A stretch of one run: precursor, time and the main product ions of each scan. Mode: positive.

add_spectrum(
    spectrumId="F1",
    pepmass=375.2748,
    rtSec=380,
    data=[(68.915, 41), (103.042, 48), (154.954, 53), (200.886, 41), (213.953, 48), (243.113, 49), (255.302, 49), (267.834, 42), (288.142, 48), (288.919, 49), (294.902, 45), (307.117, 46), (309.993, 52), (327.021, 48), (328.852, 45), (331.205, 41), (373.199, 49), (373.276, 100)]
)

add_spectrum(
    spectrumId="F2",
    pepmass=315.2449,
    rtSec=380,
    data=[(147.065, 64), (153.144, 78), (156.889, 74), (175.904, 72), (194.913, 71), (195.010, 71), (202.961, 100), (219.197, 61), (220.909, 55), (248.898, 64), (252.898, 57), (276.939, 51), (284.922, 61), (294.796, 68), (313.211, 83)]
)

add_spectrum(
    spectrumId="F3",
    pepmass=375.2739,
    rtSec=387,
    data=[(117.891, 57), (128.146, 47), (158.964, 64), (185.042, 49), (230.884, 48), (243.945, 51), (248.886, 49), (270.916, 47), (294.082, 51), (307.009, 46), (308.992, 100), (333.155, 60), (336.943, 58), (339.277, 49), (361.115, 49), (371.652, 56), (372.861, 46), (373.269, 90)]
)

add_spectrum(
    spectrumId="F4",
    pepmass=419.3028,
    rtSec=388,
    data=[(94.947, 34), (122.069, 35), (157.059, 35), (211.218, 38), (221.140, 87), (222.996, 38), (268.265, 41), (270.279, 66), (286.275, 100), (287.276, 36), (315.270, 44), (363.186, 35), (366.900, 40), (401.749, 35), (414.024, 35), (417.228, 40), (417.266, 36), (417.373, 89)]
)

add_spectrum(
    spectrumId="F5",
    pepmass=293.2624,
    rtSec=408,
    data=[(58.007, 7), (97.990, 6), (98.104, 7), (111.115, 8), (142.118, 14), (149.023, 7), (158.125, 8), (158.964, 14), (160.134, 100), (161.138, 16), (180.079, 7), (226.962, 9), (236.159, 6), (250.981, 7), (253.217, 6), (273.220, 18), (291.165, 7), (291.226, 7)]
)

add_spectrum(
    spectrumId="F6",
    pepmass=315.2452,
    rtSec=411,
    data=[(66.068, 22), (119.002, 19), (126.093, 18), (171.001, 22), (171.085, 20), (187.104, 18), (196.857, 21), (236.162, 21), (253.179, 25), (266.082, 26), (275.114, 21), (276.946, 24), (301.280, 25), (307.379, 28), (309.811, 24), (313.119, 22), (313.215, 36), (313.232, 100)]
)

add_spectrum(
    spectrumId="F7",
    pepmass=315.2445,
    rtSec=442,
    data=[(90.872, 34), (117.022, 39), (133.924, 41), (137.136, 35), (140.951, 37), (153.073, 37), (156.098, 40), (178.888, 39), (200.852, 46), (221.960, 51), (230.999, 38), (231.060, 38), (246.869, 36), (272.295, 40), (273.885, 37), (276.893, 38), (296.332, 57), (313.212, 100)]
)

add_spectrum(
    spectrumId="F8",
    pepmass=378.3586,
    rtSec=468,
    data=[(127.076, 73), (184.890, 66), (196.790, 100), (219.085, 63), (226.883, 60), (239.891, 82), (241.070, 61), (246.097, 76), (254.307, 61), (277.774, 71), (293.180, 74), (313.133, 60), (321.248, 90), (331.215, 60), (334.915, 76), (335.090, 82), (345.768, 71), (376.323, 69)]
)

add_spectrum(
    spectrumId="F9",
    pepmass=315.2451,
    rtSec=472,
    data=[(108.108, 37), (143.037, 31), (203.957, 28), (219.790, 31), (227.174, 39), (235.826, 34), (250.899, 37), (272.077, 37), (277.213, 52), (279.867, 44), (286.843, 39), (296.887, 31), (298.143, 34), (299.226, 36), (303.249, 31), (313.162, 31), (313.209, 100), (313.249, 31)]
)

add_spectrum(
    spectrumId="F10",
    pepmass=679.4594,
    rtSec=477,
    data=[(226.948, 76), (244.925, 76), (270.971, 81), (301.180, 74), (328.945, 71), (362.916, 76), (363.925, 76), (379.242, 78), (385.018, 84), (391.183, 90), (410.743, 84), (435.106, 74), (442.922, 88), (520.966, 76), (564.286, 72), (591.097, 72), (593.431, 76), (648.044, 100)]
)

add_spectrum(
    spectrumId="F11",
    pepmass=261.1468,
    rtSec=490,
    data=[(61.954, 54), (97.063, 69), (104.915, 66), (122.124, 83), (128.074, 59), (130.129, 80), (135.116, 51), (141.024, 63), (158.113, 51), (175.063, 50), (182.910, 60), (216.133, 63), (219.053, 56), (222.990, 63), (238.132, 79), (255.225, 63), (259.078, 90), (259.116, 100)]
)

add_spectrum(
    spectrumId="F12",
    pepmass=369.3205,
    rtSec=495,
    data=[(95.087, 57), (111.118, 61), (131.079, 57), (132.991, 79), (144.088, 63), (184.888, 67), (189.045, 84), (231.208, 70), (231.835, 61), (233.011, 61), (254.026, 80), (258.139, 67), (321.123, 100), (348.698, 63), (351.132, 89), (365.127, 73), (366.184, 71), (367.251, 63)]
)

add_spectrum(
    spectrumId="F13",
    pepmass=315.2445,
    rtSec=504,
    data=[(85.101, 36), (109.103, 25), (139.171, 34), (154.842, 34), (180.975, 28), (188.184, 33), (188.905, 28), (208.132, 24), (219.073, 25), (231.108, 35), (266.189, 25), (296.304, 30), (297.290, 37), (312.285, 26), (312.753, 31), (313.209, 100), (313.239, 37), (313.357, 33)]
)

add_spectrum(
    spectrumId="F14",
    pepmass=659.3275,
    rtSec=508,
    data=[(135.001, 42), (215.139, 37), (219.073, 38), (226.953, 41), (306.894, 33), (373.184, 36), (386.249, 33), (404.205, 44), (456.886, 35), (491.202, 47), (519.951, 36), (546.917, 33), (553.252, 100), (560.909, 42), (587.626, 48), (611.796, 38), (619.051, 43), (629.410, 34)]
)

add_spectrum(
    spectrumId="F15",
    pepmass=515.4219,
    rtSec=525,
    data=[(179.064, 80), (185.131, 69), (231.103, 69), (239.239, 78), (262.991, 96), (318.167, 90), (320.200, 78), (381.302, 84), (391.759, 92), (396.039, 86), (401.052, 71), (413.151, 71), (433.221, 100), (470.524, 84), (477.180, 69), (492.142, 73), (493.268, 75), (513.338, 75)]
)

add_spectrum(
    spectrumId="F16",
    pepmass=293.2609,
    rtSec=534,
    data=[(100.081, 6), (102.089, 10), (127.858, 5), (135.941, 6), (142.122, 11), (149.023, 6), (158.963, 16), (160.134, 100), (161.136, 13), (167.914, 6), (181.910, 6), (200.145, 6), (226.941, 5), (228.893, 6), (273.214, 21), (274.217, 6), (291.154, 11), (291.227, 8)]
)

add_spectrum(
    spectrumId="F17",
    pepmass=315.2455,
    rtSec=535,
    data=[(46.977, 18), (110.113, 14), (147.062, 15), (173.050, 15), (186.186, 13), (198.053, 14), (223.189, 18), (230.219, 16), (232.893, 14), (257.184, 15), (258.254, 17), (262.160, 19), (262.186, 15), (286.207, 15), (296.304, 14), (297.830, 14), (311.797, 14), (313.211, 100)]
)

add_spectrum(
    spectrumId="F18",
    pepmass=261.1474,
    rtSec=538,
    data=[(46.030, 63), (103.062, 62), (117.136, 75), (124.936, 54), (144.919, 32), (149.016, 50), (157.898, 49), (181.929, 55), (221.131, 49), (243.026, 59), (259.079, 100), (259.116, 84), (259.147, 72), (259.169, 54), (259.225, 68)]
)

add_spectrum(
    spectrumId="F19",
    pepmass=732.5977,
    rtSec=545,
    data=[(158.969, 6), (169.955, 6), (184.073, 30), (220.223, 7), (262.263, 6), (270.969, 6), (283.282, 9), (327.940, 11), (353.302, 5), (407.207, 5), (443.295, 8), (455.335, 5), (563.503, 5), (591.533, 100), (592.532, 25), (592.778, 7), (691.905, 6), (730.465, 7)]
)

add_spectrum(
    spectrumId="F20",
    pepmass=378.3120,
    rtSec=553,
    data=[(73.893, 44), (95.091, 66), (97.100, 54), (112.029, 63), (149.028, 58), (179.181, 58), (194.844, 66), (241.840, 61), (245.109, 57), (255.311, 53), (262.092, 52), (267.264, 58), (275.884, 54), (286.193, 54), (341.301, 100), (376.252, 67)]
)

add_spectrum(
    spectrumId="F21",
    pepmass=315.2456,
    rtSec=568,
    data=[(107.051, 29), (127.009, 28), (139.112, 24), (175.061, 29), (177.139, 25), (234.928, 37), (238.012, 33), (244.934, 30), (272.100, 26), (276.704, 26), (277.227, 28), (296.288, 24), (310.165, 33), (312.320, 28), (313.206, 100), (313.359, 34)]
)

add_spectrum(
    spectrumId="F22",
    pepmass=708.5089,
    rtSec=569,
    data=[(109.107, 25), (120.963, 26), (164.007, 39), (306.894, 23), (413.215, 23), (433.087, 26), (485.920, 22), (489.519, 22), (549.489, 92), (550.482, 30), (565.536, 27), (566.530, 37), (569.978, 24), (571.474, 100), (572.482, 56), (669.437, 61), (706.810, 22), (706.847, 25)]
)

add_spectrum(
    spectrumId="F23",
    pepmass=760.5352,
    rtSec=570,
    data=[(129.988, 12), (149.101, 15), (159.967, 11), (166.808, 13), (167.978, 25), (184.073, 100), (185.986, 28), (327.225, 24), (413.208, 22), (435.187, 15), (441.233, 12), (456.244, 13), (506.254, 13), (506.271, 12), (706.472, 12), (757.497, 17), (758.009, 20), (758.553, 13)]
)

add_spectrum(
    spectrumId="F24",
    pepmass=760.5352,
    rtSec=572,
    data=[(90.979, 14), (167.981, 40), (184.073, 100), (185.988, 20), (327.225, 29), (413.214, 20), (414.202, 15), (478.221, 22), (489.888, 18), (502.260, 14), (506.256, 22), (622.923, 15), (717.440, 24), (756.453, 23), (756.548, 16), (757.495, 48), (758.004, 17), (758.562, 15)]
)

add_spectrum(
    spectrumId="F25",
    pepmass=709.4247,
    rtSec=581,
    data=[(52.898, 33), (120.967, 54), (164.008, 100), (226.943, 28), (237.223, 34), (292.059, 30), (414.206, 51), (444.036, 30), (447.212, 28), (489.280, 29), (549.491, 52), (550.492, 47), (571.479, 61), (617.452, 30), (673.507, 32), (706.138, 27), (706.472, 37), (707.488, 39)]
)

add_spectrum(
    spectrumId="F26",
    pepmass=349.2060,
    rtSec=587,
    data=[(142.117, 45), (160.135, 57), (173.076, 54), (177.117, 51), (207.128, 53), (213.054, 49), (218.179, 100), (239.247, 39), (240.275, 39), (241.005, 43), (252.761, 65), (256.941, 39), (265.212, 38), (267.863, 43), (317.191, 79), (332.273, 54), (347.138, 51), (347.181, 98)]
)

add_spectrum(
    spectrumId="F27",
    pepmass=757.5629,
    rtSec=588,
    data=[(130.967, 18), (133.086, 14), (166.081, 16), (184.072, 100), (185.078, 17), (185.988, 19), (215.139, 18), (362.916, 22), (443.944, 17), (478.229, 23), (672.794, 14), (712.389, 16), (717.441, 15), (754.434, 14), (754.533, 32), (755.455, 28), (755.545, 31), (757.572, 17)]
)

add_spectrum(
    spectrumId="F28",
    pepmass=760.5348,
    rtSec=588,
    data=[(124.910, 22), (135.001, 21), (161.008, 21), (184.072, 100), (185.989, 21), (197.972, 22), (354.903, 22), (413.201, 49), (435.195, 25), (447.893, 21), (463.240, 21), (500.896, 19), (506.261, 36), (717.445, 24), (756.502, 24), (757.553, 20), (758.508, 39), (758.562, 26)]
)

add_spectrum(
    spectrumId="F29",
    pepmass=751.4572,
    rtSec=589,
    data=[(120.965, 7), (146.990, 8), (158.970, 9), (164.008, 12), (239.240, 8), (296.756, 7), (399.196, 7), (438.794, 11), (547.480, 7), (577.526, 8), (614.139, 8), (615.254, 8), (709.378, 100), (710.386, 34), (711.377, 69), (711.472, 8), (712.384, 10), (738.507, 11)]
)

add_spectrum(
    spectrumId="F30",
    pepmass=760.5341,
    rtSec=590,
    data=[(104.119, 16), (167.979, 22), (184.074, 100), (314.137, 17), (327.221, 17), (399.256, 16), (413.208, 23), (414.215, 16), (435.199, 17), (442.241, 30), (478.225, 53), (479.238, 29), (546.358, 15), (717.442, 23), (747.727, 17), (757.517, 20), (758.022, 25), (758.551, 27)]
)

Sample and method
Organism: Pseudomonas
Mass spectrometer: maXis
Study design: Pseudomonas isolates from human cystic fibrosis lungs were cultured and extracted with ethyl acetate or methanol for metabolomics. Controls are solvent or medium blanks. The design compares extraction solvents across isolates.
Preparation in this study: Bacterial cultures extracted with ethyl acetate or methanol; LC-MS on a maXis qTOF.
Extract: ethyl acetate
Study: Pseudomonas Isolates HumanLung CF
